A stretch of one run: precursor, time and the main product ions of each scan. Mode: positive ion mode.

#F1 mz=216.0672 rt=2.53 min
data = [(85.0511, 21), (111.1355, 13), (128.0186, 100), (131.9908, 5), (154.0351, 14), (156.1842, 6), (184.1399, 37), (198.2526, 12)]

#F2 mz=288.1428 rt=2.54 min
data = [(157.1928, 5), (182.1006, 11), (182.9793, 7), (186.0586, 4), (188.1212, 10), (190.0742, 6), (198.0986, 4), (198.9566, 5), (199.8979, 9), (203.9956, 6), (206.1213, 7), (224.0855, 6), (226.0261, 61), (229.1232, 13), (232.1284, 5), (238.1730, 7), (242.1777, 10), (243.1125, 7), (244.1514, 9), (256.2799, 16), (260.1423, 5), (270.1551, 100), (271.1842, 15)]

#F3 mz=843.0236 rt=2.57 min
data = [(515.0087, 15), (596.9136, 5), (678.0863, 7), (679.2121, 100), (760.9202, 21)]

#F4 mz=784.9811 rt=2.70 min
data = [(538.8644, 8), (620.8397, 67), (702.0034, 19), (702.9227, 100)]

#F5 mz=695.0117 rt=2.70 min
data = [(104.9926, 6), (144.9851, 5), (186.9965, 22), (202.9715, 12), (226.9886, 100), (268.9993, 54), (284.9723, 16), (308.9907, 6), (390.9932, 9)]

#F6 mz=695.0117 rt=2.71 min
data = [(486.9141, 10), (530.9880, 31), (612.9988, 7), (636.9333, 18), (649.2555, 8), (650.3250, 28), (650.9818, 100)]

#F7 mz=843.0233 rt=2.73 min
data = [(514.9890, 35), (596.9797, 8), (677.6776, 9), (678.9604, 100), (760.1765, 8), (761.0130, 33)]

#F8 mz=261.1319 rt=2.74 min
data = [(62.9807, 39), (81.0513, 14), (104.0781, 17), (107.0940, 8), (112.0463, 35), (129.1038, 30), (131.0279, 7), (154.9812, 54), (156.0592, 20), (159.1411, 20), (164.1800, 35), (172.1698, 28), (179.1564, 32), (185.1060, 8), (199.0965, 17), (200.0211, 6), (223.1821, 4), (229.1370, 17), (242.1667, 16), (243.2049, 100), (244.1642, 17)]

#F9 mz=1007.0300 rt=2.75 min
data = [(186.9955, 12), (268.9991, 100), (351.0015, 9), (433.0054, 18)]

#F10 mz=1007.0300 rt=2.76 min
data = [(679.0078, 10), (760.8737, 7), (841.5290, 14), (842.9376, 100), (923.6337, 4), (924.9821, 22)]

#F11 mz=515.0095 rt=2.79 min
data = [(104.9926, 32), (186.9962, 100), (268.9995, 53)]

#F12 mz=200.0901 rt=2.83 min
data = [(99.1385, 16), (159.1800, 11), (165.1896, 43), (171.1161, 74), (172.1341, 15), (182.1837, 59), (183.0858, 100)]

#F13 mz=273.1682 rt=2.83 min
data = [(99.0459, 8), (103.1398, 7), (111.0893, 4), (113.1002, 4), (119.1195, 6), (128.0564, 21), (142.0285, 8), (164.9626, 5), (173.1201, 5), (175.1055, 4), (185.0511, 38), (187.1732, 46), (187.9339, 9), (191.0055, 22), (197.1368, 20), (198.1281, 31), (199.1691, 9), (200.1067, 9), (201.0500, 7), (202.9824, 6), (207.2644, 25), (209.1722, 5), (211.2444, 6), (213.1977, 21), (215.1262, 68), (217.1880, 5), (227.0578, 38), (237.2526, 14), (241.0898, 23), (243.1449, 19), (255.1906, 100)]

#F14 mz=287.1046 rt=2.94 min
data = [(100.0491, 6), (128.9407, 10), (156.1711, 4), (161.0995, 5), (181.1058, 13), (182.0952, 49), (183.2357, 5), (184.1520, 7), (187.1985, 9), (193.1033, 4), (205.1525, 12), (217.0621, 6), (223.1355, 12), (225.1280, 6), (228.1642, 13), (229.1165, 6), (230.9388, 10), (241.2015, 14), (242.1933, 8), (243.2279, 14), (245.2265, 14), (249.0779, 5), (251.2368, 10), (269.1854, 100), (270.2346, 18)]

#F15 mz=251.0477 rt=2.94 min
data = [(117.0401, 100), (123.0509, 9), (128.9447, 16), (135.1182, 10), (167.1822, 5), (175.1217, 69), (189.1972, 4), (191.1527, 10), (193.1295, 23), (205.2114, 5), (206.0427, 5), (209.1212, 8), (215.1921, 14), (219.1443, 11), (223.2245, 5), (233.2188, 69)]

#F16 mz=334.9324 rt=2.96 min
data = [(113.8390, 24), (128.9537, 31), (158.9633, 100), (166.1388, 23), (188.0120, 18), (223.0307, 20), (232.8490, 21), (249.2045, 21), (257.7573, 22), (269.1448, 24), (308.2046, 23)]

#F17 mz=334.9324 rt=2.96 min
data = [(159.1651, 9), (177.2142, 5), (179.1673, 4), (184.8506, 11), (199.0099, 28), (213.1393, 7), (215.2238, 7), (222.0344, 7), (228.1001, 8), (233.0565, 13), (242.1534, 4), (245.1331, 5), (247.0822, 4), (253.1414, 5), (258.9513, 8), (262.2026, 9), (263.2515, 10), (271.2910, 15), (275.2799, 23), (277.2418, 7), (278.1789, 6), (289.2085, 12), (291.1384, 7), (293.1953, 10), (299.1378, 7), (300.3157, 5), (303.2857, 15), (304.1099, 4), (306.3436, 6), (316.3009, 32), (317.2286, 100), (318.2284, 10)]

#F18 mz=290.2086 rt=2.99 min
data = [(70.9463, 5), (86.9881, 7), (100.0856, 19), (102.1252, 7), (111.0793, 5), (116.0698, 16), (125.1007, 8), (145.0042, 5), (157.1601, 15), (159.1109, 13), (160.1297, 24), (164.1466, 6), (169.9644, 11), (180.2185, 10), (183.0905, 5), (184.1508, 16), (185.1987, 12), (190.1010, 10), (193.9973, 5), (199.1018, 10), (200.1180, 6), (204.0415, 4), (208.1449, 6), (226.9083, 5), (228.1524, 23), (231.1015, 7), (233.1470, 11), (248.2189, 35), (254.2083, 18), (259.2132, 13), (262.2196, 21), (270.0538, 8), (272.2356, 100), (273.1252, 81)]

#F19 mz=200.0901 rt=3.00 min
data = [(139.1176, 100), (165.2108, 4), (168.2026, 6), (171.1021, 46), (182.2000, 13), (183.1930, 10)]

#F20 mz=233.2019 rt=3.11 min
data = [(68.9961, 9), (89.0186, 8), (91.0096, 5), (102.0635, 5), (107.1445, 52), (109.1431, 100), (116.1261, 7), (140.1853, 31), (151.1887, 91), (160.1572, 7), (161.1163, 20), (164.0027, 10), (172.1698, 7), (177.0404, 64), (189.0917, 15), (189.9399, 5), (192.1990, 23), (192.9622, 74), (206.0417, 18), (216.1544, 65), (217.1279, 25)]

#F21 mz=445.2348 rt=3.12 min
data = [(176.1411, 15), (230.1202, 10), (291.1729, 13), (297.1952, 15), (302.2849, 15), (305.3594, 10), (307.2653, 11), (307.9213, 14), (309.1180, 47), (313.2455, 14), (322.2135, 28), (329.2849, 17), (331.2256, 27), (333.2128, 42), (337.3281, 17), (338.3415, 10), (339.2683, 14), (341.1259, 16), (344.3547, 14), (353.3586, 15), (359.9981, 25), (361.1240, 26), (363.0178, 18), (372.1649, 13), (374.9692, 20), (383.2570, 16), (384.3490, 33), (387.1586, 53), (399.1718, 17), (409.2748, 16), (410.2455, 15), (413.3076, 18), (427.2766, 69), (428.4027, 100), (436.8734, 60), (442.9667, 23)]

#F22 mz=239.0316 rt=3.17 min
data = [(72.0434, 100), (88.0054, 92), (89.0515, 5), (133.1268, 12), (181.1623, 4), (193.0894, 6), (221.1030, 41)]

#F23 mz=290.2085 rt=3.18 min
data = [(99.0268, 17), (107.1082, 9), (128.9951, 21), (138.1337, 8), (139.0458, 25), (150.0272, 32), (152.1449, 15), (157.0819, 23), (163.1465, 9), (170.1353, 9), (171.1240, 10), (185.1184, 96), (186.0907, 13), (194.2297, 9), (196.0636, 15), (197.0400, 12), (199.1728, 11), (202.1422, 7), (203.9807, 10), (205.1597, 10), (207.0674, 14), (208.0800, 21), (220.0985, 12), (228.2736, 12), (230.2173, 7), (232.2087, 16), (233.2249, 18), (235.1864, 37), (245.1577, 16), (254.1510, 44), (255.1137, 11), (258.0494, 40), (262.2470, 100), (272.1841, 72), (273.1980, 76), (276.9390, 13)]

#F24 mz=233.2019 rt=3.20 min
data = [(88.9924, 9), (100.1083, 7), (107.0526, 100), (108.1157, 46), (116.0861, 10), (170.1465, 12), (171.1352, 26), (173.1274, 25), (174.9827, 9), (175.9392, 17), (201.1181, 7), (205.1205, 8), (214.9177, 17), (216.1432, 5)]

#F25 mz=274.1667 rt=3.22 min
data = [(60.9429, 4), (75.0422, 13), (107.0548, 11), (116.0349, 7), (119.1479, 11), (121.1199, 9), (139.0299, 7), (145.9657, 10), (148.0766, 5), (156.1800, 5), (157.0024, 8), (162.0103, 5), (170.0223, 5), (172.0779, 49), (181.1501, 9), (183.0646, 22), (188.1401, 6), (196.2426, 7), (199.1146, 8), (202.2225, 10), (203.2429, 6), (207.1169, 16), (214.0638, 25), (215.1294, 9), (215.9844, 61), (216.8671, 6), (218.1873, 7), (228.0414, 16), (228.9581, 6), (232.2941, 10), (238.2318, 6), (246.3013, 5), (255.2481, 26), (256.1192, 100), (257.1499, 51), (259.1815, 8)]

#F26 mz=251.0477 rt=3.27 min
data = [(117.0476, 7), (123.0874, 5), (149.1186, 4), (151.0907, 5), (169.1624, 8), (175.1633, 12), (181.1106, 100), (191.1704, 23), (193.1632, 9), (195.1868, 15), (205.1151, 10), (209.1504, 8), (215.1678, 16), (223.1247, 5), (232.0681, 7), (233.1942, 56)]

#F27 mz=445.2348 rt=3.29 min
data = [(195.1688, 13), (205.0852, 13), (209.1529, 14), (219.1412, 18), (220.8935, 51), (237.1937, 16), (245.1403, 12), (288.9678, 25), (295.0603, 52), (295.8456, 33), (300.1549, 12), (312.6833, 17), (331.9859, 12), (333.1334, 70), (340.3333, 12), (343.3451, 35), (347.2470, 27), (351.1396, 25), (360.1496, 21), (361.4357, 13), (367.2109, 11), (375.1369, 15), (385.0846, 13), (386.4478, 14), (387.3856, 25), (389.1677, 19), (399.1744, 12), (402.0709, 13), (409.3522, 25), (413.2172, 58), (415.3341, 21), (417.3241, 34), (427.1789, 100), (428.0666, 27), (429.2961, 19), (437.2818, 20)]

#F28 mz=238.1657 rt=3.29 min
data = [(73.0538, 7), (75.0948, 42), (86.0789, 17), (87.0847, 28), (104.0572, 10), (118.0919, 7), (131.9894, 6), (133.1328, 18), (136.0295, 20), (144.0603, 42), (152.0789, 15), (153.1075, 6), (154.0648, 4), (157.2068, 7), (161.1496, 14), (162.1808, 6), (164.0491, 22), (168.1105, 41), (178.1042, 16), (179.1752, 23), (192.1263, 26), (193.1451, 33), (194.2112, 7), (196.1364, 12), (197.0711, 5), (203.2165, 9), (206.1411, 24), (210.0583, 9), (220.1841, 100), (221.1429, 100)]

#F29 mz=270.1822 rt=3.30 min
data = [(188.0802, 100), (200.0625, 44), (252.2648, 15), (253.1992, 11)]

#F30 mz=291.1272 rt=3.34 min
data = [(184.9618, 18), (216.9896, 100), (235.0047, 93), (259.0770, 36), (273.0775, 23)]

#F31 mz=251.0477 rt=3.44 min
data = [(99.1279, 10), (149.1823, 20), (153.0758, 6), (163.1333, 4), (168.9670, 13), (175.2082, 4), (181.1113, 9), (191.2445, 19), (192.0737, 7), (193.2349, 8), (195.0818, 11), (205.2231, 16), (208.1611, 11), (209.9678, 4), (215.1861, 10), (223.0429, 13), (232.0421, 12), (233.1061, 100), (234.0251, 4)]

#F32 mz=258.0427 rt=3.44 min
data = [(194.0102, 6), (196.0058, 100), (258.0427, 71)]

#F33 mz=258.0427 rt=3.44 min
data = [(103.0746, 10), (195.0716, 6), (195.9622, 100), (226.0064, 5), (230.1212, 10), (231.0681, 11), (240.1813, 7), (241.2031, 10)]

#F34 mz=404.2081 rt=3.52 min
data = [(363.2589, 5), (372.1615, 6), (386.1035, 15), (387.2340, 100)]

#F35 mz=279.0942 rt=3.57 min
data = [(81.1086, 7), (89.0203, 42), (94.0997, 7), (129.0436, 6), (133.1028, 30), (149.0725, 14), (151.0535, 9), (173.1368, 43), (177.0244, 25), (195.0680, 100), (205.0099, 15), (217.1024, 8), (219.0582, 9), (221.1004, 8), (223.1374, 10), (233.1387, 7), (235.2664, 7), (236.7946, 5), (243.2042, 14), (261.1027, 43)]

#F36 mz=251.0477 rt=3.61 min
data = [(83.0782, 4), (108.0578, 4), (123.0767, 6), (125.1102, 5), (137.1211, 6), (155.0657, 6), (161.1102, 8), (163.1480, 12), (169.1940, 7), (177.1863, 6), (191.1205, 10), (193.1946, 11), (195.1220, 9), (205.1715, 12), (209.0699, 8), (215.2232, 17), (221.2289, 9), (223.0633, 9), (233.1663, 100)]

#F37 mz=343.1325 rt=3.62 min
data = [(225.0754, 5), (243.0729, 100), (257.2376, 6), (282.2250, 12), (299.1657, 9), (325.1450, 13)]

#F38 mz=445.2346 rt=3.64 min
data = [(105.0772, 13), (159.9228, 9), (200.2314, 9), (212.0515, 17), (227.2805, 30), (229.1516, 7), (276.2263, 33), (278.2501, 14), (279.0089, 15), (287.2237, 13), (296.1780, 22), (309.0211, 20), (310.3042, 37), (317.1844, 11), (320.1688, 48), (332.0910, 21), (333.2556, 64), (341.0513, 12), (344.1196, 8), (345.0649, 24), (347.2200, 37), (355.3635, 7), (358.2795, 36), (360.2050, 64), (363.1916, 45), (369.3156, 30), (382.3172, 11), (383.0690, 21), (384.2715, 26), (385.3912, 10), (386.1038, 11), (387.1339, 80), (389.1781, 47), (410.2570, 37), (427.4669, 54), (428.2691, 100)]

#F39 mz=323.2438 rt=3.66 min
data = [(89.0240, 39), (129.1013, 14), (133.0385, 70), (173.1022, 49), (177.0676, 28), (217.1430, 44), (221.0947, 11), (235.1270, 8), (239.1241, 100), (279.2787, 8), (305.2513, 6)]

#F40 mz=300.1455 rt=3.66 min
data = [(111.1103, 8), (116.0526, 7), (119.1080, 6), (123.1531, 8), (169.1017, 5), (172.1598, 6), (180.1206, 4), (194.1375, 8), (201.1812, 5), (204.1611, 7), (210.2458, 4), (228.1508, 15), (231.1248, 7), (232.1107, 21), (240.1835, 20), (240.9807, 8), (246.2494, 7), (247.1642, 6), (253.1209, 5), (254.2972, 5), (258.1121, 6), (264.3004, 8), (265.2438, 6), (271.1334, 4), (272.2806, 8), (281.1178, 8), (282.2811, 66), (283.2129, 100)]

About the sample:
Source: Homo sapiens
Mass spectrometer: LTQ Orbitrap Velos
Material: cells
Strain: HEK293T-ACE2
Treatment: SARS-CoV-2 infection (USA-WA1/2020)
Study: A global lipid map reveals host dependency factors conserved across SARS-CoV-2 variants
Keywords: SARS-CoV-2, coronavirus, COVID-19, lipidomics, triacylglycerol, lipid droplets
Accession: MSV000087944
